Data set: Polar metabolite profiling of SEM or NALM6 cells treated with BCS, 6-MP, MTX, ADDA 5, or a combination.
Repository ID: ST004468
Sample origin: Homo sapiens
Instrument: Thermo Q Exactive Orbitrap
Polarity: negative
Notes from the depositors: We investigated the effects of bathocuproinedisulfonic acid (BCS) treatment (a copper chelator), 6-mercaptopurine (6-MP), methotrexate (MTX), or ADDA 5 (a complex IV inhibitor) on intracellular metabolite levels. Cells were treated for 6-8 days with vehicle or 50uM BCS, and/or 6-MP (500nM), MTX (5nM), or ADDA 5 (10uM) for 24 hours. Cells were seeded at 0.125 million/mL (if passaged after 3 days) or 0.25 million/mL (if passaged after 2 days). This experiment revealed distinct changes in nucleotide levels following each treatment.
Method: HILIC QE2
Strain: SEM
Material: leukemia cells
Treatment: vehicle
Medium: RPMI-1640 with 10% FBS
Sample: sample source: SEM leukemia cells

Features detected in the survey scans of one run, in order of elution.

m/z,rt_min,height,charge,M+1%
305.052,7.95,8.9e5,-,-
422.004,7.95,2.8e5,-,-
243.062,7.95,2.6e5,-,-
165.021,7.95,2.2e5,-,-
364.069,7.95,2.2e5,-,-
334.058,7.95,1.9e5,-,-
391.089,7.95,1.8e5,-,-
391.052,7.95,1.8e5,-,-
200.058,7.95,1.7e5,-,-
578.932,7.95,1.6e5,-,-
171.042,7.95,1.5e5,-,-
164.058,7.97,2.4e5,-,-
130.012,7.97,1.7e5,-,-
347.082,7.97,1.6e5,-,-
130.056,7.97,1.4e5,-,-
379.053,7.99,1.9e5,-,-
80.965,8.00,6.8e5,-,-
375.038,8.00,4.0e5,-,-
361.058,8.00,4.0e5,-,-
130.024,8.00,3.7e5,-,-
270.008,8.00,3.4e5,-,-
132.020,8.00,3.1e5,-,-
111.021,8.00,2.6e5,-,-
76.970,8.00,2.6e5,-,-
523.132,8.00,1.8e5,-,-
82.030,8.00,1.6e5,-,-
466.102,8.00,1.6e5,-,-
318.064,8.00,1.6e5,-,-
377.053,8.02,4.0e5,-,-
378.049,8.02,1.5e6,-,-
433.080,8.02,6.8e5,-,-
336.075,8.02,4.2e5,1,19
379.033,8.02,2.3e5,-,-
130.011,8.02,2.2e5,-,-
432.082,8.02,2.2e5,-,-
204.052,8.02,2.2e5,-,-
189.022,8.02,2.2e5,-,-
131.036,8.02,2.2e5,-,-
449.075,8.02,2.0e5,-,-
345.028,8.02,1.8e5,-,-
247.094,8.02,1.8e5,-,-
333.028,8.02,1.7e5,-,-
378.998,8.02,1.7e5,-,-
199.992,8.02,1.6e5,-,-
366.971,8.02,1.5e5,-,-
476.072,8.02,1.5e5,-,-
362.042,8.04,1.7e6,-,-
362.054,8.04,1.4e6,1,15
277.038,8.04,1.3e6,-,-
380.053,8.04,7.2e5,-,-
255.063,8.04,7.0e5,-,-
380.065,8.04,6.8e5,-,-
477.070,8.04,6.1e5,1,16
276.041,8.04,3.2e5,-,-
397.009,8.04,3.0e5,-,-
263.077,8.04,2.3e5,-,-
393.049,8.04,1.7e5,-,-
495.081,8.04,1.6e5,-,-
351.038,8.04,1.4e5,-,-
327.048,8.05,2.1e6,1,14
465.070,8.05,5.1e5,-,-
287.052,8.05,2.9e5,-,-
379.069,8.05,2.4e5,-,-
542.046,8.05,2.1e5,-,-
421.081,8.05,1.7e5,-,-
205.161,8.05,1.4e5,-,-
563.950,8.07,1.5e5,-,-
153.068,8.07,1.6e6,1,6
123.058,8.07,1.3e6,-,-
346.079,8.07,1.2e6,-,-
455.041,8.07,6.9e5,1,22
222.063,8.07,6.0e5,-,-
328.068,8.07,3.1e5,-,-
808.123,8.07,2.4e5,-,-
415.100,8.07,2.3e5,-,-
81.046,8.07,1.9e5,-,-
124.024,8.07,1.6e5,-,-
403.556,8.09,3.4e5,-,-
394.081,8.09,1.5e5,-,-
345.095,8.09,1.4e5,-,-
291.053,8.09,1.6e6,1,10
152.060,8.09,2.8e5,-,-
247.063,8.09,2.7e5,-,-
312.001,8.09,1.9e5,-,-
185.113,8.09,1.7e5,-,-
164.040,8.09,1.5e5,-,-
376.051,8.11,4.3e5,-,-
396.971,8.11,2.5e5,-,-
87.009,8.12,2.2e6,-,-
229.959,8.12,7.8e5,-,-
121.042,8.12,4.7e5,-,-
290.058,8.12,4.0e5,-,-
404.084,8.12,1.4e5,-,-
402.992,8.14,5.6e5,1,25
319.068,8.14,2.2e5,-,-
94.981,8.14,2.1e6,-,-
163.018,8.14,5.9e5,-,-
413.084,8.14,2.5e5,-,-
91.022,8.14,2.3e5,-,-
370.016,8.14,2.0e5,-,-
314.052,8.14,2.0e5,-,-
173.083,8.14,1.7e5,-,-
401.066,8.14,1.7e5,-,-
377.035,8.14,1.5e5,-,-
419.075,8.14,1.4e5,-,-
373.070,8.17,1.8e6,1,16
341.975,8.17,6.4e5,-,-
174.014,8.17,3.6e5,-,-
231.032,8.17,2.0e5,-,-
401.084,8.17,1.5e5,-,-
372.073,8.19,4.0e5,-,-
369.014,8.19,1.6e6,-,-
353.009,8.19,9.3e5,1,25
157.063,8.19,7.7e5,-,-
246.062,8.19,7.2e5,-,-
446.991,8.19,5.6e5,-,-
262.018,8.19,5.0e5,-,-
219.052,8.19,4.9e5,-,-
153.032,8.19,4.1e5,-,-
393.079,8.19,3.7e5,-,-
103.007,8.19,3.1e5,-,-
202.050,8.19,2.1e5,-,-
392.095,8.19,2.0e5,-,-
366.087,8.19,1.9e5,-,-
139.053,8.19,1.8e5,-,-
275.022,8.19,1.7e5,-,-
367.069,8.21,7.5e5,-,-
305.024,8.21,3.8e5,-,-
366.073,8.21,1.7e5,-,-
133.016,8.22,2.2e6,-,-
195.052,8.22,2.0e6,-,-
109.042,8.22,1.3e6,-,-
71.014,8.22,1.0e6,-,-
345.075,8.22,7.5e5,-,-
349.014,8.22,4.3e5,-,-
375.086,8.22,3.0e5,-,-
344.079,8.22,2.3e5,-,-
387.067,8.22,2.2e5,-,-
411.090,8.22,1.8e5,-,-
72.993,8.22,1.7e5,-,-
376.089,8.22,1.6e5,-,-
116.037,8.22,1.4e5,-,-
328.014,8.24,2.0e5,-,-
365.084,8.24,1.4e6,-,-
349.039,8.24,1.1e6,-,-
258.023,8.24,4.0e5,-,-
318.084,8.24,2.8e5,-,-
515.035,8.24,2.8e5,-,-
184.026,8.24,2.6e5,-,-
176.057,8.24,2.3e5,-,-
138.970,8.24,2.3e5,-,-
364.058,8.24,2.3e5,-,-
181.073,8.24,2.3e5,-,-
315.034,8.24,1.7e5,-,-
293.069,8.26,4.3e5,-,-
339.074,8.27,2.1e6,-,-
309.053,8.27,7.5e5,1,7
154.016,8.27,6.0e5,-,-
165.048,8.27,4.1e5,-,-
275.002,8.27,3.6e5,-,-
371.029,8.27,3.3e5,-,-
318.987,8.27,2.7e5,-,-
317.995,8.27,2.6e5,-,-
165.097,8.27,2.3e5,-,-
198.987,8.27,1.9e5,-,-
263.058,8.29,2.3e6,-,-
169.993,8.29,2.1e6,-,-
135.025,8.29,2.0e6,-,-
229.987,8.29,2.0e6,-,-
260.993,8.29,1.1e6,-,-
110.993,8.29,9.0e5,-,-
276.988,8.29,8.9e5,-,-
321.046,8.29,8.8e5,1,19
155.002,8.29,7.7e5,-,-
275.013,8.29,6.9e5,-,-
274.000,8.29,6.3e5,-,-
262.062,8.29,6.1e5,1,30
275.979,8.29,4.4e5,-,-
362.993,8.29,4.4e5,-,-
641.018,8.29,3.9e5,-,-
185.970,8.29,3.4e5,-,-
249.043,8.29,3.2e5,-,-
151.995,8.29,2.6e5,-,-
184.962,8.29,2.5e5,-,-
157.013,8.29,2.2e5,-,-
325.024,8.29,1.7e5,-,-
322.078,8.29,1.6e5,-,-
250.057,8.29,1.4e5,-,-
316.991,8.31,1.9e6,-,-
329.073,8.31,7.9e5,-,-
338.078,8.31,4.9e5,-,-
428.095,8.31,3.9e5,-,-
279.041,8.31,2.1e5,-,-
351.003,8.31,1.9e5,-,-
342.980,8.31,1.6e5,-,-
89.024,8.31,2.2e6,-,-
341.019,8.31,2.0e6,1,18
291.084,8.31,1.9e6,1,13
211.002,8.31,6.8e5,-,-
487.040,8.31,5.3e5,-,-
343.034,8.31,4.9e5,-,-
664.120,8.31,4.8e5,1,26
101.005,8.31,4.3e5,-,-
356.110,8.31,4.2e5,-,-
106.997,8.31,3.7e5,-,-
418.996,8.31,3.3e5,-,-
340.078,8.31,3.2e5,1,27
250.984,8.31,2.1e5,-,-
114.021,8.31,2.1e5,-,-
272.042,8.31,2.0e5,-,-
331.078,8.31,1.8e5,-,-
353.019,8.31,1.7e5,-,-
204.016,8.31,1.6e5,-,-
489.056,8.31,1.5e5,-,-
534.023,8.31,1.4e5,-,-
394.009,8.31,1.4e5,-,-
459.045,8.33,4.7e5,1,21
313.023,8.34,1.7e6,1,9
71.014,8.34,1.6e6,-,-
202.037,8.34,7.8e5,-,-
299.062,8.34,6.0e5,-,-
273.073,8.34,5.8e5,-,-
189.041,8.34,5.1e5,-,-
295.013,8.34,4.4e5,-,-
354.068,8.34,2.7e5,-,-
116.984,8.34,2.7e5,-,-
124.990,8.34,2.4e5,-,-
264.061,8.34,2.1e5,-,-
367.999,8.34,2.1e5,-,-
365.073,8.34,1.6e5,-,-
117.021,8.36,1.9e6,-,-
163.019,8.36,1.2e6,-,-
271.067,8.36,3.8e5,-,-
351.055,8.36,3.3e5,-,-
307.067,8.36,3.1e5,-,-
338.973,8.36,1.7e5,-,-
244.058,8.36,1.5e5,-,-
271.057,8.36,1.4e5,-,-
165.068,8.39,1.0e6,-,-
355.052,8.39,8.5e5,-,-
215.068,8.39,4.0e5,-,-
274.057,8.39,3.4e5,-,-
185.010,8.39,3.4e5,-,-
358.062,8.39,3.3e5,-,-
101.005,8.39,2.8e5,-,-
199.037,8.39,2.3e5,-,-
307.030,8.39,2.3e5,-,-
136.042,8.39,1.7e5,-,-
379.024,8.39,1.7e5,-,-
391.001,8.39,1.6e5,-,-
279.174,8.39,1.4e5,-,-
247.027,8.41,2.3e5,-,-
163.052,8.41,4.7e5,-,-
130.982,8.41,3.1e5,-,-
125.026,8.41,2.9e5,-,-
461.105,8.41,2.2e5,-,-
199.026,8.41,1.9e5,-,-
228.000,8.41,1.8e5,-,-
322.998,8.41,1.5e5,-,-
351.094,8.41,1.5e5,-,-
357.058,8.44,2.2e6,-,-
286.057,8.44,7.6e5,-,-
311.062,8.44,4.2e5,-,-
241.047,8.44,3.1e5,-,-
310.998,8.44,2.7e5,-,-
285.073,8.44,2.2e5,-,-
352.057,8.44,2.2e5,-,-
337.089,8.44,1.9e5,-,-
401.057,8.44,1.7e5,-,-
123.058,8.44,1.5e5,-,-
259.057,8.45,4.9e5,-,-
174.042,8.46,1.5e6,-,-
262.057,8.46,1.3e6,-,-
353.054,8.46,9.8e5,1,12
263.041,8.46,7.7e5,-,-
334.059,8.46,5.5e5,-,-
200.021,8.46,5.4e5,-,-
100.040,8.46,4.7e5,-,-
158.995,8.46,4.2e5,-,-
147.058,8.46,2.9e5,-,-
347.062,8.46,2.8e5,-,-
198.042,8.46,2.8e5,-,-
98.967,8.46,2.6e5,-,-
331.029,8.46,2.6e5,-,-
210.983,8.46,2.3e5,-,-
331.068,8.46,2.0e5,-,-
255.063,8.46,2.0e5,-,-
261.073,8.46,2.0e5,-,-
352.070,8.46,2.0e5,-,-
361.058,8.46,1.6e5,-,-
373.079,8.46,1.6e5,-,-
497.025,8.46,1.5e5,-,-
267.008,8.46,1.5e5,-,-
343.052,8.46,1.4e5,-,-
434.075,8.46,1.4e5,-,-
380.053,8.46,1.4e5,-,-
350.054,8.48,2.7e5,-,-
349.060,8.48,2.6e5,-,-
383.064,8.48,1.6e5,-,-
277.057,8.48,1.3e6,-,-
118.052,8.48,8.9e5,-,-
381.049,8.48,7.8e5,1,17
152.037,8.48,3.6e5,-,-
218.031,8.48,3.5e5,-,-
183.078,8.48,3.4e5,-,-
305.032,8.48,2.5e5,-,-
245.078,8.48,2.4e5,-,-
229.036,8.48,2.1e5,-,-
333.063,8.48,2.1e5,-,-
285.049,8.48,1.9e5,-,-
290.069,8.48,1.9e5,-,-
305.016,8.48,1.7e5,-,-
226.018,8.48,1.7e5,-,-
419.065,8.48,1.6e5,-,-
467.086,8.48,1.4e5,-,-
160.026,8.51,1.5e6,-,-
230.067,8.51,1.0e6,-,-
249.025,8.51,1.0e6,1,15
229.977,8.51,9.4e5,1,4
351.038,8.51,9.0e5,1,13
302.052,8.51,7.5e5,-,-
362.054,8.51,6.8e5,1,22
405.068,8.51,3.7e5,-,-
333.028,8.51,3.4e5,-,-
315.017,8.51,3.3e5,-,-
232.047,8.51,3.3e5,-,-
407.064,8.51,2.9e5,-,-
347.043,8.51,2.8e5,-,-
185.988,8.51,2.6e5,-,-
403.061,8.51,2.4e5,1,14
391.052,8.51,2.2e5,-,-
189.005,8.51,2.0e5,-,-
350.042,8.51,1.9e5,-,-
365.073,8.51,1.8e5,-,-
375.057,8.51,1.6e5,-,-
459.059,8.51,1.6e5,-,-
318.052,8.51,1.5e5,-,-
375.038,8.51,1.5e5,-,-
364.069,8.51,1.4e5,-,-
469.056,8.51,1.4e5,-,-
404.046,8.51,1.4e5,-,-
445.044,8.51,1.4e5,-,-
288.041,8.53,7.6e5,-,-
323.043,8.53,6.7e5,1,6
344.043,8.53,4.3e5,1,10
283.987,8.53,4.0e5,-,-
360.039,8.53,1.4e5,-,-
316.068,8.53,1.9e6,1,17
348.058,8.53,1.5e6,-,-
298.025,8.53,1.0e6,-,-
191.040,8.53,9.8e5,-,-
316.036,8.53,7.7e5,-,-
336.058,8.53,7.4e5,-,-
319.048,8.53,6.2e5,-,-
466.084,8.53,4.0e5,-,-
222.992,8.53,3.5e5,-,-
128.000,8.53,3.0e5,-,-
379.069,8.53,2.7e5,-,-
314.021,8.53,2.5e5,-,-
309.083,8.53,2.5e5,-,-
291.008,8.53,2.4e5,-,-
290.099,8.53,2.3e5,-,-
448.074,8.53,2.1e5,-,-
463.054,8.53,1.8e5,-,-
449.106,8.53,1.7e5,-,-
395.009,8.53,1.7e5,-,-
377.054,8.53,1.7e5,-,-
229.986,8.53,1.6e5,-,-
334.090,8.53,1.5e5,-,-
356.040,8.53,1.5e5,-,-
313.018,8.55,5.9e5,-,-
292.068,8.55,4.9e5,-,-
182.989,8.56,1.6e6,-,-
235.046,8.56,1.3e6,1,13
390.049,8.56,1.1e6,-,-
83.014,8.56,1.1e6,-,-
364.042,8.56,8.3e5,-,-
375.998,8.56,5.7e5,-,-
378.037,8.56,5.3e5,-,-
358.040,8.56,5.0e5,-,-
202.974,8.56,4.6e5,-,-
389.053,8.56,4.0e5,-,-
408.059,8.56,3.8e5,-,-
378.049,8.56,3.6e5,-,-
275.041,8.56,3.2e5,-,-
297.006,8.56,2.1e5,-,-
295.067,8.56,2.0e5,-,-
465.101,8.56,1.7e5,-,-
307.031,8.56,1.7e5,-,-
438.089,8.56,1.7e5,-,-
236.078,8.56,1.7e5,-,-
403.088,8.56,1.5e5,-,-
392.051,8.56,1.5e5,-,-
273.042,8.56,1.4e5,-,-
493.066,8.56,1.4e5,-,-
379.033,8.58,1.5e6,1,18
344.031,8.58,1.3e6,-,-
127.005,8.58,1.1e6,-,-
86.001,8.58,4.8e5,-,-
301.037,8.58,4.5e5,-,-
